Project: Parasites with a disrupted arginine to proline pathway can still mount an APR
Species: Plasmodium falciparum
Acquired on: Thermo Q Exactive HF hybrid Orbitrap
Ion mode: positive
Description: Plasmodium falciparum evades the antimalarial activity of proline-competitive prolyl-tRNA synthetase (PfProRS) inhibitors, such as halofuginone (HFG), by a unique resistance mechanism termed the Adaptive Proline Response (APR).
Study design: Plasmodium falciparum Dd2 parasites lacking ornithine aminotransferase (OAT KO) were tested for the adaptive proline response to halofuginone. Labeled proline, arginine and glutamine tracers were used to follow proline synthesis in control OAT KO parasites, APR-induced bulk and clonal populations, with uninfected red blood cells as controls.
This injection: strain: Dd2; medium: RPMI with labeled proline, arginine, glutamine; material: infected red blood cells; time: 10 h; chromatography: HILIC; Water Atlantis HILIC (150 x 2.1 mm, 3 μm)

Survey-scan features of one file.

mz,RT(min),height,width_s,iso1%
280.263,2.07,6.0e5,4,22
350.326,2.07,4.7e5,3,22
224.091,2.07,4.2e5,4,-
462.211,2.08,3.3e6,3,26
445.185,2.08,3.2e6,3,28
717.612,2.08,1.2e6,2,42
336.310,2.08,1.1e6,2,-
319.283,2.08,7.6e5,2,18
277.200,2.08,7.0e5,2,-
171.138,2.08,6.2e5,3,-
294.227,2.08,6.1e5,3,-
249.206,2.08,5.8e5,3,-
120.089,2.08,4.3e5,2,-
118.086,2.08,4.3e5,2,-
467.167,2.08,4.0e5,2,-
352.320,2.09,3.0e6,3,20
256.263,2.09,9.6e5,2,15
308.279,2.09,1.2e6,2,16
329.149,2.09,8.0e5,4,27
368.315,2.09,4.5e5,3,36
75.737,2.09,4.5e5,2,-
225.148,2.09,4.4e5,3,-
336.325,2.10,1.8e6,2,24
123.081,2.10,1.7e6,3,-
291.252,2.10,1.2e6,2,20
394.352,2.10,9.7e5,2,19
97.065,2.10,9.6e5,3,-
306.242,2.10,8.9e5,2,32
200.201,2.10,8.0e5,2,-
183.101,2.10,7.7e5,3,-
641.259,2.10,7.7e5,2,38
169.086,2.10,7.5e5,3,-
95.085,2.10,6.7e5,3,-
115.075,2.10,6.7e5,6,-
141.091,2.10,6.3e5,3,-
279.180,2.10,5.6e5,2,-
121.101,2.10,5.4e5,3,-
370.331,2.10,5.2e5,2,-
137.096,2.10,4.9e5,6,-
235.190,2.10,4.9e5,2,-
221.138,2.10,4.5e5,2,-
139.075,2.10,4.4e5,3,-
111.080,2.10,4.3e5,3,-
166.086,2.10,3.9e5,2,-
199.180,2.10,2.7e6,2,13
380.336,2.10,9.9e5,2,25
101.060,2.10,8.4e5,2,-
293.195,2.10,7.1e5,2,-
235.154,2.10,6.3e5,2,-
256.227,2.10,5.0e5,2,-
368.263,2.10,5.0e5,2,-
194.117,2.10,4.1e5,2,-
197.117,2.10,4.0e5,3,-
183.078,2.11,3.4e6,2,5
301.118,2.11,3.1e6,2,17
326.305,2.11,2.2e6,2,26
172.169,2.11,1.7e6,2,13
447.200,2.11,1.6e6,3,26
195.088,2.11,1.5e6,3,11
181.026,2.11,1.5e6,2,-
211.133,2.11,7.3e5,3,-
193.159,2.11,6.6e5,2,-
167.106,2.11,6.6e5,4,-
345.144,2.11,6.5e5,3,-
317.112,2.11,6.4e5,2,-
109.101,2.11,6.2e5,3,-
298.273,2.11,6.1e5,2,-
347.159,2.11,6.0e5,2,-
476.264,2.11,5.3e5,2,-
391.149,2.11,4.8e5,2,-
153.091,2.11,4.8e5,6,-
312.253,2.11,4.7e5,2,-
413.195,2.11,4.7e5,3,23
153.077,2.11,4.6e5,3,-
458.347,2.11,4.4e5,2,-
476.191,2.11,4.3e5,2,-
363.310,2.11,4.2e5,2,-
314.305,2.11,4.2e5,2,-
155.047,2.11,3.9e5,2,-
469.182,2.11,3.9e5,2,-
181.122,2.11,3.8e5,6,-
361.138,2.11,3.5e6,2,18
279.093,2.11,2.5e6,2,23
214.180,2.11,2.1e6,2,15
133.065,2.11,1.9e6,10,-
377.044,2.11,8.0e5,2,-
424.362,2.11,7.6e5,2,23
438.378,2.11,6.6e5,2,22
282.278,2.11,6.5e5,6,-
240.123,2.11,6.2e5,2,-
272.112,2.11,6.2e5,2,-
700.570,2.11,5.9e5,2,51
324.289,2.11,5.8e5,2,-
155.106,2.11,5.8e5,3,-
211.169,2.11,5.6e5,2,-
279.122,2.11,5.4e5,3,-
359.123,2.11,4.7e5,3,-
230.102,2.11,4.1e5,2,-
331.128,2.11,3.9e5,2,-
377.170,2.11,3.9e5,2,-
